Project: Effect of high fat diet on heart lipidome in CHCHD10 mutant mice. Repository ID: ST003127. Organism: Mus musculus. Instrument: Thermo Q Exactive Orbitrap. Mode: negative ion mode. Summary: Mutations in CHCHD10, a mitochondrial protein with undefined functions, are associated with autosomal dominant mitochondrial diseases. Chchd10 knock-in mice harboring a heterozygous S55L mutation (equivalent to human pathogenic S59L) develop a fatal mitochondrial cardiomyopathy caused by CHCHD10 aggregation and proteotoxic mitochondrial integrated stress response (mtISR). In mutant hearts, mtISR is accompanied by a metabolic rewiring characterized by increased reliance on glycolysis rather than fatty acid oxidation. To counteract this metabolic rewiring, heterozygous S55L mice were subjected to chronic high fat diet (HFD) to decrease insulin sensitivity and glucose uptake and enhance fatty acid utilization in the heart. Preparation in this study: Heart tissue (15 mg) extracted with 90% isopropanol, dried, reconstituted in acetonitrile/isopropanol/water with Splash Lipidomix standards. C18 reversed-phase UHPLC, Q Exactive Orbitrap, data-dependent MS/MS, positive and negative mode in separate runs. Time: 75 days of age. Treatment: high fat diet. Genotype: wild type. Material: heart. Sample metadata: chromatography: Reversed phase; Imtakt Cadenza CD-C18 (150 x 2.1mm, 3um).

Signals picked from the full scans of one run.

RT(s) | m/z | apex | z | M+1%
856 | 1065.4862 | 8.7e4 | - | -
856 | 218.8934 | 8.5e4 | - | -
856 | 918.5861 | 8.5e4 | 1 | 72
856 | 1043.4979 | 7.0e4 | - | -
856 | 695.9954 | 6.3e4 | - | -
857 | 875.4926 | 1.6e5 | - | -
857 | 988.5394 | 1.6e5 | - | -
857 | 1015.6402 | 1.4e5 | 1 | 48
857 | 1090.4804 | 8.6e4 | - | -
857 | 873.8698 | 8.1e4 | - | -
857 | 748.5123 | 7.0e4 | - | -
857 | 1063.5006 | 6.0e4 | - | -
858 | 1004.5186 | 4.4e5 | - | -
858 | 650.9486 | 8.1e4 | 1 | 30
858 | 995.5234 | 7.8e4 | - | -
859 | 866.5314 | 4.8e5 | - | -
859 | 1079.5327 | 1.9e5 | - | -
859 | 1012.5448 | 1.8e5 | - | -
859 | 1022.4901 | 1.8e5 | 1 | 61
859 | 961.5458 | 1.2e5 | - | -
859 | 1073.5076 | 1.1e5 | - | -
859 | 1006.5253 | 9.3e4 | - | -
859 | 341.0037 | 4.3e4 | - | -
860 | 989.5412 | 1.1e5 | - | -
860 | 1020.4938 | 9.8e4 | - | -
860 | 977.5289 | 6.7e4 | - | -
860 | 1133.4751 | 6.0e4 | - | -
860 | 1056.5286 | 5.1e4 | - | -
861 | 734.4764 | 3.0e5 | 1 | 50
861 | 933.5235 | 1.7e5 | - | -
861 | 1019.4952 | 7.5e4 | - | -
861 | 948.4968 | 4.6e4 | - | -
861 | 588.4669 | 3.7e4 | - | -
863 | 854.4971 | 1.0e5 | 1 | 65
863 | 1140.4940 | 8.5e4 | - | -
863 | 790.5025 | 6.7e4 | 1 | 55
863 | 1029.5321 | 5.4e4 | - | -
863 | 242.1762 | 5.2e4 | - | -
864 | 1074.5113 | 5.2e4 | - | -
864 | 617.4195 | 5.0e4 | - | -
